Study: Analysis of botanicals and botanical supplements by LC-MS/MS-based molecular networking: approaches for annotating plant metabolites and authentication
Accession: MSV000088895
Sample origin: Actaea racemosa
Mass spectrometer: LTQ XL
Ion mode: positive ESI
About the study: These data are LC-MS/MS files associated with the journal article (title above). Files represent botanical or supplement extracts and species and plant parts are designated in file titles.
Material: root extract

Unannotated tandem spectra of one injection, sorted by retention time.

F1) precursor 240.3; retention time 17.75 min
intense (above 40% of base peak): [183.1	108.9	94.9]
moderate (10-40%): [240.3	82.9	80.8	123.0	165.0	96.9]
faint (below 10%): [84.9	184.1	99.0	199.1]

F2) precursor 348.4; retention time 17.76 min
intense (above 40% of base peak): [256.4	228.3	118.9]
faint (below 10%): [330.5	230.3	240.3	304.1]

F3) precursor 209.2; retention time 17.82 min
intense (above 40% of base peak): [153.0]
moderate (10-40%): [181.3	125.0]
faint (below 10%): [167.1	209.2	135.0	177.1	111.0	106.9]

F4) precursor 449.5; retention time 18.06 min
intense (above 40% of base peak): [431.5]
moderate (10-40%): [319.3	413.4	293.4	321.3	291.3	347.6	363.4]
faint (below 10%): [253.3	403.5	389.4	337.3	251.2	408.4	361.5	277.4	377.6	307.3	421.4	345.3	375.6	255.3]

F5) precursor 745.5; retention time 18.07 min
intense (above 40% of base peak): [701.6	727.6	685.6]
moderate (10-40%): [745.7	683.6	449.4	467.7]
faint (below 10%): [528.0	641.5	720.4	509.7	431.6	639.7	627.8	687.7	651.5]

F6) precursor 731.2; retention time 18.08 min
intense (above 40% of base peak): [671.7	686.7	626.6]
moderate (10-40%): [671.0	672.7	687.6	435.7	710.6	627.5	712.4	625.6	713.7	512.7	668.8	477.6]
faint (below 10%): [528.7	416.7	453.4	495.6	702.6	669.6	610.9]

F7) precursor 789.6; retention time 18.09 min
intense (above 40% of base peak): [729.7	745.7	771.7]
moderate (10-40%): [711.5	727.8	685.7	653.4]
faint (below 10%): [713.7	667.6	511.6]

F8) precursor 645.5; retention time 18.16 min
intense (above 40% of base peak): [585.6	435.5]
moderate (10-40%): [417.5	495.5	627.5	477.5]
faint (below 10%): [453.4	399.4	586.8]

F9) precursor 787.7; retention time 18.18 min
intense (above 40% of base peak): [727.6]
moderate (10-40%): [683.6	743.6]
faint (below 10%): [509.6	709.6]

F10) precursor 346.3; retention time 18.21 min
intense (above 40% of base peak): [302.1]
moderate (10-40%): [226.3	258.1	119.0	254.3]

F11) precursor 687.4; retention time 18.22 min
intense (above 40% of base peak): [451.5	669.6]
moderate (10-40%): [433.5	469.5	627.6	218.9]
faint (below 10%): [651.5	675.6	643.6	409.5	450.9	333.4	557.5	629.8	672.3	597.6	626.8	293.4	349.2	389.6]

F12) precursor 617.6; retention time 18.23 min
intense (above 40% of base peak): [467.5	449.5	599.6]
moderate (10-40%): [485.5	407.5	581.6	431.5	327.3	321.4	471.5]
faint (below 10%): [339.4	466.8	363.2	425.4	389.5	337.5	371.3	295.2]

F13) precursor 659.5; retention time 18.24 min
intense (above 40% of base peak): [617.5	641.6]
moderate (10-40%): [449.5	543.5	467.5	407.4]
faint (below 10%): [431.5	581.5	659.6	389.2	425.4	599.4	311.5	544.6	413.4	295.4]

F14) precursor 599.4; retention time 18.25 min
intense (above 40% of base peak): [467.4	449.5	581.6]
moderate (10-40%): [431.5	339.4	471.5]
faint (below 10%): [337.3	393.6	563.6	405.4	413.3	321.3	327.4	469.6	465.5	255.4	363.5]

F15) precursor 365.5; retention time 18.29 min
intense (above 40% of base peak): [262.2	307.3]
moderate (10-40%): [125.9]
faint (below 10%): [347.4	240.1]

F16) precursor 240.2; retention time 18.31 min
intense (above 40% of base peak): [183.0	109.0	94.9]
moderate (10-40%): [123.0	83.0	165.1	80.8	240.3	222.2	212.2]
faint (below 10%): [198.8	84.8	219.7	184.1	96.9]

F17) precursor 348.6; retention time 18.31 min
intense (above 40% of base peak): [228.3	256.3	118.9]
moderate (10-40%): [212.2	230.3	240.3	183.2	330.4]
faint (below 10%): [304.2	116.9	238.3	229.2	257.4]

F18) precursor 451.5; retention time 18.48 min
intense (above 40% of base peak): [433.4]
moderate (10-40%): [415.3	379.4	361.4	405.4	393.3]
faint (below 10%): [423.5	237.2	309.3	377.4	255.4	321.2	323.4	331.4	337.3	335.4	283.3	363.6	297.4	307.4]

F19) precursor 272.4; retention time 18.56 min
intense (above 40% of base peak): [214.2]
moderate (10-40%): [85.8	103.9]
faint (below 10%): [215.3]

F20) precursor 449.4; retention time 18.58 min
intense (above 40% of base peak): [431.4]
moderate (10-40%): [321.5	413.5	363.4	375.4	319.3]
faint (below 10%): [407.5	421.5	403.4	345.5	391.4	389.3	293.3	337.4	239.3	377.4	347.3	265.2	408.3	291.3	295.5	327.4]

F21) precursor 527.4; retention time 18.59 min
intense (above 40% of base peak): [485.4	449.5	467.4]
moderate (10-40%): [509.4	431.5	407.6	425.4	443.4]
faint (below 10%): [293.3	491.3	389.4	337.5	381.4	411.2	393.2	377.3	393.8	327.3	243.2	527.6	518.2	213.0]

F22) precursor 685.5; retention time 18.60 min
intense (above 40% of base peak): [449.4	467.5	667.5]
moderate (10-40%): [431.4	557.6	641.7	625.6	339.3]
faint (below 10%): [643.6	321.3	626.6	649.5	421.5	413.4	363.5	327.6	219.0	611.6	403.5	623.6	319.5	407.4]

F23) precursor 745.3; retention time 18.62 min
intense (above 40% of base peak): [701.6	703.6	467.5]
moderate (10-40%): [449.5	431.7	667.6	727.7	407.5	425.4	683.7	685.7	700.6	643.5	659.4	735.9	642.0]
faint (below 10%): [221.1	709.7	527.6	389.8	727.0	649.8]

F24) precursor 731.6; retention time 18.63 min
intense (above 40% of base peak): [671.5]
moderate (10-40%): [435.5	417.5	495.4]
faint (below 10%): [713.6	477.5	653.6	687.7]

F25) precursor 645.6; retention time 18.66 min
intense (above 40% of base peak): [585.6	435.6]
moderate (10-40%): [417.4	495.5	627.4	477.5]
faint (below 10%): [453.6	399.4	379.5	586.7]

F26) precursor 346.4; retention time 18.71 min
intense (above 40% of base peak): [302.1	254.2]
moderate (10-40%): [226.2	258.1	119.0]
faint (below 10%): [228.3	183.2]

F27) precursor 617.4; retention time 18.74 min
intense (above 40% of base peak): [467.5	449.5	599.4]
moderate (10-40%): [407.5	485.5	581.5	327.4	471.6	321.3	425.3	339.4	431.5	381.4	345.3	389.4]
faint (below 10%): [315.3	293.4	219.3	371.4	363.5	255.4	251.2]

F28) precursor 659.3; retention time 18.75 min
intense (above 40% of base peak): [617.5]
moderate (10-40%): [641.7	431.5	449.4	407.5	389.4]
faint (below 10%): [425.4	581.5	599.5	467.5	413.6]

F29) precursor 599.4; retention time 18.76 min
intense (above 40% of base peak): [449.5	467.5]
moderate (10-40%): [581.6	431.6]
faint (below 10%): [339.5	471.6	321.3	469.5	363.5	421.5	461.5	327.2	375.5	563.6	337.6	393.4	345.4	557.6	357.4]

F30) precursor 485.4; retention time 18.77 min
intense (above 40% of base peak): [467.4]
moderate (10-40%): [449.4	339.4]
faint (below 10%): [431.5	425.3	321.3]

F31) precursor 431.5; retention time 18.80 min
intense (above 40% of base peak): [413.5]
moderate (10-40%): [389.3	403.4	347.5	345.3	385.5	357.4	343.3	373.2	395.5]
faint (below 10%): [291.2	371.4	355.3	225.2	431.5	241.3	387.5	253.2	293.2	319.3	361.2	239.2]

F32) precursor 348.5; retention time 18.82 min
intense (above 40% of base peak): [240.3	256.3	211.1]
moderate (10-40%): [136.0	212.3	118.9]
faint (below 10%): [228.3	330.5	304.2	230.3	183.1]

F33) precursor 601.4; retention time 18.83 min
intense (above 40% of base peak): [451.4	469.4]
moderate (10-40%): [433.5	583.6	311.4	349.4	293.4	321.4	381.5	363.4	257.2	239.2	295.3	367.4]
faint (below 10%): [345.4	337.4	225.2	365.5	351.4	339.4	415.5	241.3]

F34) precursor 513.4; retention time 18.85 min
intense (above 40% of base peak): [495.4	453.5]
moderate (10-40%): [435.4	417.4]
faint (below 10%): [477.5	381.4	399.4]

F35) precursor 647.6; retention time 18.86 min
intense (above 40% of base peak): [587.5]
moderate (10-40%): [437.5	419.5	497.5	436.5	435.5	479.5	418.5]
faint (below 10%): [629.6	478.5	417.5	455.4	495.5]

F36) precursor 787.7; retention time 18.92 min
intense (above 40% of base peak): [727.7	743.5	683.6]
faint (below 10%): [551.6	623.6	569.5	509.5	491.5]

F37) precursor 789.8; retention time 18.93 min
intense (above 40% of base peak): [745.7	771.6]
moderate (10-40%): [727.7	729.5	685.8]
faint (below 10%): [789.9]

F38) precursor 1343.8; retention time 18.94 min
intense (above 40% of base peak): [684.0	682.4]
moderate (10-40%): [1325.1	623.7	1157.7	1288.7	1295.8	1296.9	1306.9	1109.2	859.6	559.6	1283.3	1029.3]
faint (below 10%): [1064.6	1283.9	1281.0	624.7	684.8	1116.9	1222.7]

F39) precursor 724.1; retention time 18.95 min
intense (above 40% of base peak): [723.9	689.7	679.6	637.7	664.4	680.5]
moderate (10-40%): [505.5	510.4	251.4	576.3	350.7	705.6	648.8	654.2	379.6	568.3	620.7	712.9	701.6	507.3	660.6	699.7]

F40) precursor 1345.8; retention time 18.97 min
intense (above 40% of base peak): [683.6	684.6]
moderate (10-40%): [623.6	624.6]

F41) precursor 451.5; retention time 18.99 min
intense (above 40% of base peak): [433.4]
moderate (10-40%): [415.5	321.3	337.4	393.4]
faint (below 10%): [363.4	375.5	293.3	311.3	295.5	319.5	255.3	377.3]

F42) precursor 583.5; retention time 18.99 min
intense (above 40% of base peak): [433.5	451.5	405.5	565.5]
moderate (10-40%): [415.4	337.4	255.3]
faint (below 10%): [311.3	547.5	375.4	319.4	273.4	525.5	293.3	359.5	363.3]

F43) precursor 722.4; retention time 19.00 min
intense (above 40% of base peak): [636.7	688.1	678.5	606.3	704.6	608.0]
moderate (10-40%): [536.6	699.2	676.4	712.2	703.0	682.0	563.5	459.7	391.3	534.5	640.1	576.4	604.8	686.9	547.5	589.9]

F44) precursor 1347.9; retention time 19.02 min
intense (above 40% of base peak): [685.7	684.6	686.7	683.5]
moderate (10-40%): [624.6	625.7	623.6]
faint (below 10%): [626.6]

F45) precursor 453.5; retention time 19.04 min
intense (above 40% of base peak): [435.6]
moderate (10-40%): [417.6	381.3	351.5]
faint (below 10%): [365.5	257.2	363.4	383.5	407.6	247.3	337.4	239.2	425.5	339.3	379.5	399.6]

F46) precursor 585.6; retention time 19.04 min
intense (above 40% of base peak): [453.5	435.4]
moderate (10-40%): [567.6	555.5]
faint (below 10%): [417.5	247.3	451.6	423.6	416.8]

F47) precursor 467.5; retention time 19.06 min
intense (above 40% of base peak): [449.4]
moderate (10-40%): [431.6	321.3]
faint (below 10%): [421.4	363.5	337.4	393.5	339.4	407.4]

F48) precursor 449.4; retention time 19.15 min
intense (above 40% of base peak): [431.5]
moderate (10-40%): [321.4	413.5	375.4	421.6	407.5	319.3]
faint (below 10%): [363.5	403.4	357.4	293.4	377.5	237.2	391.5	337.4	291.3	379.4	345.5	389.6	385.4	239.2	211.3]

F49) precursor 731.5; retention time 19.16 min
intense (above 40% of base peak): [671.5]
moderate (10-40%): [435.5	417.5	495.5]
faint (below 10%): [713.6	687.6	672.6	477.6	653.6	453.5]

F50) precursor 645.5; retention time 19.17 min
intense (above 40% of base peak): [585.6	435.5]
moderate (10-40%): [417.5	495.5	453.4	477.5]
faint (below 10%): [399.5	627.5	567.6]

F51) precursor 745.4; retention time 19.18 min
intense (above 40% of base peak): [703.5	701.6	449.6]
moderate (10-40%): [467.5	727.5	431.5	407.5	425.3	685.5	389.4	726.0	667.6]
faint (below 10%): [683.5	687.7	413.4	329.4	572.9	381.2	527.5	557.4	590.4	311.4]

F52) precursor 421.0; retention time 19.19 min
intense (above 40% of base peak): [403.5]
moderate (10-40%): [321.2	345.5	363.4	402.5	392.0	377.0]
faint (below 10%): [379.4	319.2	323.5	385.4	359.6	296.3	269.2	263.5	300.2	361.4	335.3	277.3	412.3	322.2	257.3]

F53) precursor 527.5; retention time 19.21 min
intense (above 40% of base peak): [485.5	449.5	467.4]
moderate (10-40%): [431.5	499.6	509.6	311.4]
faint (below 10%): [363.4	399.4	381.4	407.5	413.5	403.5	443.4	295.4	181.2	395.7	345.3	421.6	321.3	243.2	508.9]

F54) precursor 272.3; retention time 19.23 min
intense (above 40% of base peak): [103.9]
moderate (10-40%): [214.2	254.3]
faint (below 10%): [85.9]

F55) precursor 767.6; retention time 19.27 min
intense (above 40% of base peak): [549.5]
moderate (10-40%): [723.6	663.6]

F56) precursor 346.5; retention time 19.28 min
intense (above 40% of base peak): [211.2	302.1]
moderate (10-40%): [258.2	254.4	183.2]
faint (below 10%): [226.2]

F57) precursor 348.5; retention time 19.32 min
intense (above 40% of base peak): [212.3	118.9	214.3	136.0	228.3]
moderate (10-40%): [240.4	135.0	230.3	256.4	211.3	116.9	213.3]
faint (below 10%): [115.0]

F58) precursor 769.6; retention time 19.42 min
intense (above 40% of base peak): [709.6	665.5]
moderate (10-40%): [725.6	605.6]
faint (below 10%): [491.6	551.6	623.5	533.6]

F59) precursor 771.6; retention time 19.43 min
intense (above 40% of base peak): [727.6	711.7	667.6]
moderate (10-40%): [553.5]
faint (below 10%): [709.6	535.5	685.8	666.6	710.6	493.5	753.6]

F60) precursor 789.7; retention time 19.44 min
intense (above 40% of base peak): [745.7	771.6	727.8]
faint (below 10%): [685.6]

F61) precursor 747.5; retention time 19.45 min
intense (above 40% of base peak): [451.5	729.8	433.5	703.6	685.7]
moderate (10-40%): [415.5	669.7	321.4	738.9	641.9	661.7	347.5	567.4	469.5	507.4	720.9	391.6	393.3	729.2]
faint (below 10%): [687.5	673.7	692.4]

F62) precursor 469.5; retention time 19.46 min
intense (above 40% of base peak): [451.4]
moderate (10-40%): [433.5	339.4]
faint (below 10%): [439.4	321.4	311.4	381.5	363.5	415.4	421.4	337.4]

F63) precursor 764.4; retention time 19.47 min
intense (above 40% of base peak): [451.6	687.6	729.5	669.5	747.1]
moderate (10-40%): [657.6	469.4	433.6	717.7	752.6	643.4	451.0	745.7	470.8	415.6	749.7	651.6	588.0	421.6	704.2	751.5]
faint (below 10%): [321.7]
